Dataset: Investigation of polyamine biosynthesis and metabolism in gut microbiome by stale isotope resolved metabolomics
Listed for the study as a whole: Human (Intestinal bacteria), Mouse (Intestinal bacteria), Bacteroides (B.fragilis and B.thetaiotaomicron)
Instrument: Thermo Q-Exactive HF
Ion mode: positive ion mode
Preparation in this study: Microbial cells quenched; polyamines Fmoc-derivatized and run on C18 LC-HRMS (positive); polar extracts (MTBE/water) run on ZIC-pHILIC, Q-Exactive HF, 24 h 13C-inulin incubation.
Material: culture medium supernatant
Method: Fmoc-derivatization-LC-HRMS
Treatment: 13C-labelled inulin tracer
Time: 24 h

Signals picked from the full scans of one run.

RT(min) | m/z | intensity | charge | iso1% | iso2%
6.31 | 149.0447 | 5.9e5 | - | - | -
6.32 | 102.1280 | 1.6e6 | - | - | -
6.33 | 81.0704 | 2.3e6 | - | - | -
6.33 | 108.0527 | 1.1e6 | - | - | -
6.33 | 460.1920 | 7.1e5 | 1 | 23 | -
6.34 | 422.1305 | 5.1e5 | - | - | -
6.35 | 437.1622 | 3.2e6 | 1 | 5 | 12
6.35 | 102.0916 | 7.5e5 | 1 | 9 | -
6.35 | 88.0761 | 5.6e5 | - | - | -
6.36 | 465.1936 | 1.0e6 | 1 | 7 | -
6.36 | 442.1176 | 7.0e5 | - | - | -
6.36 | 402.1250 | 5.2e5 | - | - | -
6.37 | 419.1322 | 1.2e6 | - | - | -
6.37 | 436.1588 | 9.1e5 | - | - | -
6.37 | 130.1543 | 1.1e6 | - | - | -
6.39 | 87.0445 | 5.9e5 | - | - | -
6.40 | 81.0704 | 2.3e6 | - | - | -
6.40 | 149.0447 | 5.7e5 | - | - | -
6.41 | 139.1116 | 1.7e6 | - | - | -
6.41 | 136.0214 | 1.8e6 | - | - | -
6.41 | 293.2605 | 7.2e5 | - | - | -
6.41 | 143.0393 | 4.7e5 | - | - | -
6.42 | 158.0027 | 1.4e6 | 1 | 6 | -
6.42 | 130.1540 | 1.2e6 | - | - | -
6.43 | 311.2710 | 6.6e5 | - | - | -
6.44 | 136.0214 | 1.8e6 | - | - | -
6.45 | 131.1565 | 5.3e5 | - | - | -
6.46 | 139.1116 | 1.6e6 | - | - | -
6.47 | 149.0447 | 5.8e5 | - | - | -
6.48 | 183.0803 | 5.8e5 | - | - | -
6.49 | 298.0596 | 6.9e5 | - | - | -
6.49 | 167.9934 | 9.2e5 | - | - | -
6.50 | 136.0213 | 1.8e6 | - | - | -
6.50 | 113.0962 | 5.9e5 | - | - | -
6.51 | 81.0704 | 2.1e6 | - | - | -
6.51 | 91.0394 | 1.6e6 | - | - | -
6.51 | 139.1115 | 1.6e6 | - | - | -
6.51 | 101.0964 | 1.3e6 | - | - | -
6.51 | 130.0081 | 4.8e5 | - | - | -
6.51 | 116.0527 | 1.8e6 | - | - | -
6.51 | 130.1541 | 1.2e6 | - | - | -
6.53 | 79.0548 | 1.8e6 | - | - | -
6.53 | 119.0855 | 1.0e6 | 1 | 13 | -
6.54 | 149.0447 | 6.0e5 | - | - | -
6.55 | 166.1224 | 9.0e5 | 1 | 10 | -
6.57 | 104.0497 | 3.0e6 | - | - | -
6.57 | 81.0704 | 2.3e6 | - | - | -
6.58 | 280.1031 | 8.6e5 | 1 | 17 | 23
6.59 | 101.0964 | 1.4e6 | - | - | -
6.59 | 373.2730 | 7.8e5 | - | - | -
6.60 | 130.1543 | 1.2e6 | - | - | -
6.61 | 101.0964 | 1.6e6 | 1 | 9 | -
6.61 | 139.1115 | 1.6e6 | - | - | -
6.61 | 266.1721 | 9.7e5 | 1 | 16 | -
6.61 | 198.1850 | 6.3e5 | - | - | -
6.61 | 289.2480 | 4.9e5 | - | - | -
6.62 | 136.0214 | 1.8e6 | - | - | -
6.62 | 208.0965 | 9.5e5 | - | - | -
6.62 | 262.1827 | 6.4e5 | - | - | -
6.62 | 144.1381 | 5.0e5 | - | - | -
6.62 | 180.1744 | 6.9e5 | 1 | 17 | -
6.63 | 81.0704 | 2.3e6 | - | - | -
6.63 | 104.0497 | 3.1e6 | - | - | -
6.63 | 91.0394 | 1.7e6 | - | - | -
6.65 | 149.0447 | 6.2e5 | - | - | -
6.65 | 295.0960 | 5.0e5 | 1 | 20 | -
6.65 | 195.0802 | 7.2e5 | 1 | 22 | -
6.67 | 80.0500 | 1.3e6 | - | - | -
6.67 | 136.0214 | 1.7e6 | - | - | -
6.67 | 130.1540 | 1.3e6 | - | - | -
6.67 | 88.1125 | 1.3e6 | - | - | -
6.68 | 91.0394 | 1.6e6 | - | - | -
6.68 | 195.1377 | 6.8e5 | - | - | -
6.68 | 170.1173 | 5.5e5 | - | - | -
6.69 | 139.1115 | 1.8e6 | - | - | -
6.69 | 108.0527 | 1.0e6 | - | - | -
6.69 | 149.0447 | 5.9e5 | - | - | -
6.69 | 104.0497 | 2.6e6 | - | - | -
6.70 | 81.0704 | 2.2e6 | - | - | -
6.70 | 216.1591 | 1.4e6 | 1 | 11 | -
6.71 | 101.0963 | 1.5e6 | - | - | -
6.71 | 324.1223 | 8.0e5 | 1 | 20 | -
6.73 | 104.0497 | 2.7e6 | - | - | -
6.73 | 136.0213 | 1.7e6 | - | - | -
6.74 | 465.1570 | 1.2e6 | - | - | -
6.74 | 448.1303 | 1.2e6 | - | - | -
6.74 | 160.1691 | 5.9e5 | - | - | -
6.75 | 313.2865 | 1.2e6 | - | - | -
6.75 | 366.3341 | 9.2e5 | - | - | -
6.75 | 225.1884 | 5.3e5 | - | - | -
6.75 | 207.1779 | 1.2e6 | - | - | -
6.75 | 166.1588 | 5.2e5 | - | - | -
6.75 | 295.2761 | 4.9e5 | - | - | -
6.76 | 104.0497 | 2.5e6 | - | - | -
6.76 | 108.0526 | 1.0e6 | - | - | -
6.76 | 371.2895 | 6.5e5 | - | - | -
6.77 | 130.1548 | 1.4e6 | - | - | -
6.77 | 136.0214 | 1.9e6 | - | - | -
6.77 | 433.1849 | 7.7e5 | - | - | -
6.78 | 211.1801 | 1.4e6 | 1 | 23 | -
6.79 | 139.1115 | 1.8e6 | - | - | -
6.80 | 329.2459 | 2.9e6 | - | - | -
6.80 | 130.1543 | 1.4e6 | - | - | -
6.80 | 373.2730 | 1.0e6 | 1 | 27 | -
6.80 | 357.2771 | 8.3e5 | - | - | -
6.80 | 88.0761 | 5.5e5 | - | - | -
6.81 | 171.1568 | 2.2e6 | - | - | -
6.81 | 102.1280 | 1.7e6 | - | - | -
6.81 | 234.0909 | 9.8e5 | 1 | 19 | -
6.81 | 292.0963 | 9.1e5 | - | - | -
6.81 | 328.2425 | 7.7e5 | - | - | -
6.81 | 173.1647 | 5.1e5 | - | - | -
6.81 | 193.0646 | 1.3e6 | 1 | 18 | 19
6.81 | 230.1929 | 9.0e5 | - | - | -
6.81 | 265.2107 | 7.6e5 | - | - | -
6.81 | 131.1568 | 5.1e5 | - | - | -
6.82 | 165.0697 | 2.6e6 | 1 | 15 | -
6.82 | 170.1535 | 6.7e5 | - | - | -
6.82 | 104.0497 | 3.0e6 | 1 | 9 | -
6.82 | 83.0860 | 6.8e5 | - | - | -
6.83 | 201.1948 | 1.5e6 | - | - | -
6.83 | 218.2020 | 1.2e6 | - | - | -
6.83 | 108.0527 | 9.8e5 | - | - | -
6.83 | 355.1645 | 7.1e5 | - | - | -
6.83 | 190.2071 | 6.4e5 | - | - | -
6.83 | 266.2140 | 2.5e6 | - | - | -
6.83 | 247.2001 | 2.1e6 | - | - | -
6.83 | 139.1115 | 1.8e6 | - | - | -
6.83 | 169.1412 | 1.5e6 | - | - | -
6.83 | 85.0653 | 1.1e6 | - | - | -
6.83 | 311.2718 | 5.1e5 | - | - | -
6.84 | 116.0527 | 1.7e6 | - | - | -
6.84 | 131.1648 | 4.9e5 | - | - | -
6.85 | 139.1116 | 2.0e6 | - | - | -
6.85 | 130.1989 | 4.8e5 | - | - | -
6.87 | 79.0549 | 1.4e6 | - | - | -
6.87 | 149.0447 | 5.7e5 | - | - | -
6.87 | 334.2944 | 4.8e5 | 1 | 21 | -
6.87 | 323.1989 | 7.2e5 | - | - | -
6.88 | 290.2685 | 1.4e6 | 1 | 18 | -
6.89 | 454.2604 | 5.0e5 | 1 | 42 | -
6.89 | 114.0915 | 3.2e6 | - | - | -
6.89 | 104.0497 | 3.0e6 | - | - | -
6.89 | 81.0704 | 2.5e6 | - | - | -
6.89 | 362.3258 | 1.7e6 | - | - | -
6.89 | 130.1548 | 1.1e6 | - | - | -
6.89 | 123.0805 | 6.8e5 | - | - | -
6.89 | 456.2672 | 6.0e5 | - | - | -
6.89 | 186.2214 | 6.0e5 | 1 | 17 | -
6.89 | 269.0375 | 4.9e5 | 1 | 21 | -
6.90 | 136.0214 | 1.7e6 | - | - | -
6.90 | 101.0964 | 1.6e6 | - | - | -
6.91 | 421.1097 | 6.9e5 | 1 | 18 | -
6.91 | 265.0702 | 5.2e5 | - | - | -
6.91 | 284.0803 | 7.0e5 | 1 | 15 | -
6.92 | 130.1543 | 1.3e6 | - | - | -
6.92 | 444.1856 | 7.1e5 | - | - | -
6.92 | 399.1278 | 5.3e5 | 1 | 22 | -
6.92 | 516.2069 | 5.1e5 | - | - | -
6.93 | 104.0497 | 3.0e6 | - | - | -
6.94 | 352.2425 | 7.2e5 | - | - | -
6.94 | 130.1186 | 4.9e5 | - | - | -
6.94 | 353.2458 | 2.3e6 | 1 | 4 | -
6.94 | 261.1794 | 1.4e6 | - | - | -
6.94 | 307.1847 | 1.2e6 | - | - | -
6.94 | 290.1776 | 7.4e5 | - | - | -
6.94 | 185.1361 | 5.3e5 | - | - | -
6.95 | 114.0915 | 3.0e6 | - | - | -
6.95 | 244.1722 | 8.7e5 | - | - | -
6.95 | 330.1700 | 7.4e5 | - | - | -
6.95 | 102.1280 | 1.7e6 | - | - | -
6.95 | 130.1542 | 1.3e6 | - | - | -
6.95 | 323.2079 | 5.3e5 | - | - | -
6.96 | 79.0548 | 1.9e6 | - | - | -
6.96 | 80.0500 | 1.2e6 | - | - | -
6.96 | 135.1166 | 1.2e6 | - | - | -
6.97 | 149.0447 | 5.6e5 | - | - | -
6.98 | 91.0394 | 1.7e6 | - | - | -
6.98 | 171.1013 | 1.3e6 | - | - | -
6.98 | 150.0265 | 1.1e6 | - | - | -
6.99 | 130.1187 | 4.9e5 | - | - | -
7.01 | 91.0394 | 1.7e6 | - | - | -
7.03 | 400.2687 | 3.0e6 | 1 | 26 | -
7.03 | 102.1280 | 1.6e6 | - | - | -
7.03 | 130.1540 | 1.4e6 | - | - | -
7.03 | 372.2374 | 7.9e5 | 1 | 27 | -
7.03 | 195.0802 | 5.0e5 | 1 | 19 | -
7.03 | 189.1119 | 2.7e6 | 1 | 10 | -
7.03 | 111.0806 | 9.5e5 | - | - | -
7.03 | 102.0916 | 7.4e5 | - | - | -
7.03 | 393.1665 | 5.2e5 | - | - | -
7.04 | 328.1537 | 3.1e6 | 1 | 21 | 2
7.04 | 179.0852 | 1.6e6 | - | - | -
7.04 | 149.0959 | 1.2e6 | 1 | 12 | -
7.04 | 127.0754 | 8.9e5 | 1 | 12 | -
7.04 | 125.0960 | 6.1e5 | - | - | -
7.05 | 377.1927 | 3.1e6 | 1 | 21 | -
7.05 | 136.0214 | 1.9e6 | - | - | -
7.05 | 153.0908 | 1.9e6 | 1 | 10 | -
7.05 | 133.1010 | 1.2e6 | 1 | 16 | -
7.05 | 461.1798 | 9.9e5 | - | - | -
7.05 | 731.3963 | 9.7e5 | 1 | 46 | 19
7.05 | 97.0651 | 5.7e5 | - | - | -
7.06 | 81.0704 | 2.4e6 | - | - | -
7.06 | 329.2459 | 1.2e6 | - | - | -
7.06 | 129.0910 | 5.2e5 | - | - | -
7.06 | 91.0394 | 1.7e6 | - | - | -
7.07 | 244.2630 | 2.3e6 | 1 | 16 | -
7.07 | 147.0802 | 6.5e5 | 1 | 13 | -
7.08 | 437.1336 | 5.3e5 | 1 | 37 | -
7.08 | 149.0446 | 5.1e5 | - | - | -
7.09 | 80.0500 | 1.3e6 | - | - | -
7.09 | 95.0859 | 7.1e5 | - | - | -
7.10 | 101.0964 | 1.4e6 | - | - | -
7.10 | 88.1125 | 1.3e6 | - | - | -
7.10 | 85.0652 | 9.0e5 | 1 | 9 | -
7.10 | 236.1407 | 7.6e5 | - | - | -
7.11 | 346.1265 | 5.1e5 | - | - | -
7.11 | 366.1127 | 5.2e5 | 1 | 25 | -
7.12 | 389.1885 | 1.8e6 | 1 | 25 | -
7.13 | 130.1542 | 1.5e6 | - | - | -
7.13 | 148.0424 | 1.4e6 | - | - | -
7.13 | 91.0394 | 1.4e6 | 1 | 6 | -
7.13 | 122.0635 | 8.0e5 | - | - | -
7.13 | 130.1187 | 4.9e5 | - | - | -
7.14 | 101.0963 | 1.5e6 | - | - | -
7.14 | 355.1281 | 1.0e6 | 1 | 22 | -
7.15 | 149.0447 | 6.3e5 | - | - | -
7.15 | 373.2730 | 4.9e5 | 1 | 34 | -
7.15 | 81.0704 | 2.3e6 | - | - | -
7.15 | 79.0548 | 1.7e6 | 1 | 9 | -
7.15 | 100.0396 | 7.3e5 | - | - | -
7.15 | 377.1100 | 5.0e5 | - | - | -
7.16 | 104.0497 | 3.1e6 | - | - | -
7.16 | 391.2835 | 1.6e6 | 1 | 27 | -
7.16 | 101.0964 | 1.4e6 | - | - | -
7.16 | 400.1859 | 6.7e5 | - | - | -
7.16 | 304.2841 | 5.5e5 | 1 | 24 | -
7.17 | 116.0527 | 1.8e6 | - | - | -
7.17 | 136.0214 | 1.9e6 | - | - | -
7.17 | 130.1543 | 1.5e6 | - | - | -
7.18 | 81.0704 | 2.1e6 | - | - | -
7.18 | 118.0652 | 1.1e6 | - | - | -
7.18 | 149.0595 | 9.1e5 | - | - | -
7.18 | 191.1639 | 5.2e5 | - | - | -
7.18 | 130.1989 | 5.1e5 | - | - | -
7.18 | 238.1181 | 4.9e5 | - | - | -
7.19 | 456.1886 | 1.0e6 | - | - | -
7.19 | 479.2646 | 5.1e5 | 1 | 35 | -
7.20 | 130.1541 | 1.3e6 | - | - | -
7.21 | 145.1221 | 5.1e5 | - | - | -
7.21 | 281.0409 | 7.6e5 | 1 | 9 | -
7.22 | 130.1548 | 1.6e6 | 1 | 7 | -
7.22 | 241.1330 | 1.3e6 | 1 | 19 | -
7.22 | 115.1118 | 1.0e6 | - | - | -
7.22 | 286.2735 | 7.6e5 | 1 | 19 | -
7.22 | 266.1170 | 7.4e5 | 1 | 24 | -
7.22 | 88.0761 | 4.8e5 | - | - | -
7.23 | 139.1115 | 1.5e6 | - | - | -
7.24 | 79.0548 | 1.7e6 | - | - | -
7.25 | 81.0704 | 2.3e6 | - | - | -
7.25 | 91.0394 | 1.8e6 | - | - | -
7.25 | 101.0964 | 1.6e6 | 1 | 10 | -
7.25 | 205.1431 | 3.0e6 | 1 | 14 | -
7.25 | 195.0802 | 1.0e6 | - | - | -
7.25 | 130.1987 | 5.0e5 | - | - | -
7.25 | 358.1527 | 4.9e5 | 1 | 25 | -
7.26 | 79.0548 | 1.7e6 | - | - | -
7.26 | 139.1115 | 1.6e6 | - | - | -
7.26 | 115.1118 | 1.1e6 | - | - | -
7.26 | 214.2525 | 5.0e5 | 1 | 19 | -
7.26 | 149.0447 | 5.3e5 | - | - | -
7.27 | 416.1544 | 1.1e6 | - | - | -
7.27 | 130.1225 | 4.9e5 | - | - | -
7.28 | 91.0394 | 1.6e6 | - | - | -
7.29 | 81.0704 | 2.1e6 | - | - | -
7.29 | 187.1147 | 1.0e6 | - | - | -
7.30 | 114.0915 | 3.1e6 | - | - | -
7.30 | 102.1280 | 1.7e6 | - | - | -
7.30 | 130.1542 | 1.5e6 | - | - | -
7.30 | 149.0447 | 5.7e5 | - | - | -
7.30 | 183.1013 | 5.0e5 | - | - | -
7.31 | 81.0704 | 2.4e6 | - | - | -
7.31 | 150.0265 | 1.2e6 | - | - | -
7.31 | 130.1192 | 5.4e5 | 1 | 7 | -
7.32 | 89.0601 | 3.0e6 | - | - | -
7.32 | 79.0548 | 1.7e6 | - | - | -
7.32 | 316.2840 | 1.7e6 | 1 | 19 | -
7.32 | 130.1653 | 1.1e6 | - | - | -
7.32 | 290.1857 | 7.7e5 | 1 | 19 | -
7.33 | 87.0445 | 3.0e6 | - | - | -
7.34 | 224.1277 | 6.0e5 | - | - | -
7.34 | 81.0704 | 2.2e6 | - | - | -
7.34 | 136.0213 | 1.9e6 | - | - | -
7.35 | 116.0527 | 1.8e6 | - | - | -
7.35 | 139.1115 | 1.6e6 | - | - | -
7.35 | 149.9773 | 7.1e5 | - | - | -
7.35 | 98.5123 | 5.4e5 | - | - | -
7.35 | 130.1988 | 5.3e5 | - | - | -
7.35 | 80.0500 | 1.4e6 | - | - | -
7.36 | 136.0213 | 1.9e6 | - | - | -
7.36 | 79.0548 | 1.5e6 | - | - | -
7.36 | 193.0645 | 5.5e5 | - | - | -
7.37 | 85.0652 | 7.8e5 | - | - | -
7.37 | 149.0447 | 5.4e5 | - | - | -
7.38 | 131.1568 | 5.5e5 | - | - | -
7.38 | 130.1187 | 5.1e5 | - | - | -
7.38 | 522.1863 | 6.1e5 | - | - | -
7.39 | 81.0704 | 2.2e6 | - | - | -
7.39 | 101.0963 | 1.5e6 | - | - | -
7.39 | 247.1776 | 8.2e5 | 1 | 17 | 19
7.39 | 163.0751 | 6.0e5 | - | - | -
7.39 | 180.1744 | 2.8e6 | 1 | 14 | -
7.39 | 79.0548 | 1.6e6 | - | - | -
7.39 | 270.2535 | 5.7e5 | - | - | -
7.40 | 226.1797 | 1.4e6 | 1 | 17 | -
7.40 | 208.1693 | 1.1e6 | 1 | 17 | -
7.40 | 108.0526 | 9.2e5 | - | - | -
7.41 | 139.1115 | 1.8e6 | - | - | -
7.41 | 131.1560 | 7.4e5 | - | - | -
7.41 | 79.0548 | 1.6e6 | - | - | -
7.42 | 226.1989 | 2.1e6 | - | - | -
7.42 | 223.0960 | 6.8e5 | 1 | 14 | -
7.43 | 83.0860 | 5.8e5 | - | - | -
7.45 | 192.1380 | 2.8e6 | 1 | 13 | -
7.45 | 327.2302 | 6.0e5 | - | - | -
7.45 | 91.0394 | 1.6e6 | 1 | 5 | -
7.45 | 115.1118 | 1.0e6 | - | - | -
7.45 | 266.1170 | 8.9e5 | 1 | 21 | -
7.46 | 130.1549 | 1.8e6 | - | - | -
7.46 | 80.0500 | 1.4e6 | - | - | -
7.46 | 85.0653 | 8.7e5 | - | - | -
7.46 | 130.1187 | 5.3e5 | - | - | -
7.47 | 339.1697 | 7.5e5 | 1 | 28 | -
7.47 | 95.0859 | 6.9e5 | - | - | -
7.47 | 341.1764 | 6.1e5 | 1 | 30 | 28
7.47 | 500.3785 | 4.9e5 | - | - | -
7.48 | 104.0497 | 2.4e6 | - | - | -
7.48 | 81.0704 | 2.4e6 | - | - | -
7.48 | 102.1280 | 1.7e6 | - | - | -
7.48 | 101.0964 | 1.6e6 | - | - | -
7.48 | 139.1115 | 1.5e6 | - | - | -
7.48 | 83.0860 | 5.9e5 | - | - | -
7.49 | 79.0549 | 1.6e6 | - | - | -
7.49 | 136.0214 | 1.9e6 | - | - | -
7.50 | 87.0445 | 1.0e6 | - | - | -
7.50 | 175.1479 | 9.6e5 | 1 | 19 | -
7.50 | 250.1772 | 8.4e5 | - | - | -
7.50 | 272.2215 | 7.8e5 | 1 | 21 | -
7.50 | 130.1990 | 5.4e5 | 1 | 6 | -
7.51 | 130.1548 | 1.8e6 | - | - | -
7.51 | 193.1585 | 1.4e6 | - | - | -
7.51 | 79.0548 | 1.7e6 | - | - | -
7.51 | 211.1689 | 9.0e5 | 1 | 15 | -
7.53 | 229.1987 | 1.5e6 | - | - | -
7.53 | 116.0527 | 1.7e6 | - | - | -
7.53 | 130.1538 | 1.6e6 | - | - | -
7.53 | 130.1188 | 5.5e5 | 1 | 7 | -
7.54 | 89.0601 | 3.0e6 | - | - | -
7.54 | 81.0704 | 2.1e6 | - | - | -
7.55 | 87.0445 | 7.9e5 | - | - | -
7.55 | 337.1539 | 2.7e6 | 1 | 22 | 3
7.55 | 81.0703 | 2.0e6 | - | - | -
7.57 | 81.0704 | 2.3e6 | - | - | -
7.57 | 95.0859 | 6.8e5 | - | - | -
7.57 | 101.0963 | 1.6e6 | - | - | -
7.57 | 279.0929 | 5.2e5 | - | - | -
7.58 | 80.0500 | 1.4e6 | - | - | -
7.58 | 359.1358 | 7.2e5 | 1 | 21 | -
7.58 | 130.1991 | 5.3e5 | 1 | 7 | -
7.59 | 400.2498 | 1.9e6 | 1 | 25 | 6
7.59 | 91.0393 | 1.8e6 | - | - | -
7.59 | 302.3047 | 1.7e6 | - | - | -
7.59 | 399.2465 | 5.0e5 | - | - | -
7.60 | 102.0916 | 8.5e5 | - | - | -
7.61 | 136.0214 | 1.9e6 | - | - | -
7.61 | 116.0527 | 1.8e6 | - | - | -
7.61 | 101.0235 | 1.6e6 | - | - | -
7.61 | 316.3203 | 9.4e5 | 1 | 22 | -
7.61 | 85.0653 | 9.3e5 | - | - | -
7.61 | 381.1872 | 5.6e5 | - | - | -
7.61 | 179.0751 | 2.9e6 | - | - | -
7.62 | 398.2429 | 1.1e6 | - | - | -
7.62 | 113.0962 | 6.2e5 | - | - | -
7.62 | 130.1540 | 1.5e6 | - | - | -
7.62 | 161.1103 | 9.1e5 | - | - | -
7.62 | 132.1211 | 5.4e5 | - | - | -
7.63 | 101.0235 | 3.1e6 | - | - | -
7.63 | 179.0725 | 1.7e6 | - | - | -
7.63 | 116.0981 | 1.4e6 | - | - | -
7.63 | 179.0677 | 8.6e5 | - | - | -
7.63 | 98.0603 | 7.1e5 | - | - | -
7.63 | 179.0204 | 1.8e6 | - | - | -
7.63 | 162.1137 | 5.3e5 | - | - | -
7.64 | 163.1170 | 1.5e6 | - | - | -
7.64 | 553.1400 | 5.8e5 | - | - | -
7.65 | 131.1177 | 2.3e6 | - | - | -
7.65 | 179.0708 | 1.0e6 | - | - | -
7.65 | 403.1763 | 6.2e5 | - | - | -
7.65 | 728.2435 | 1.7e6 | - | - | -
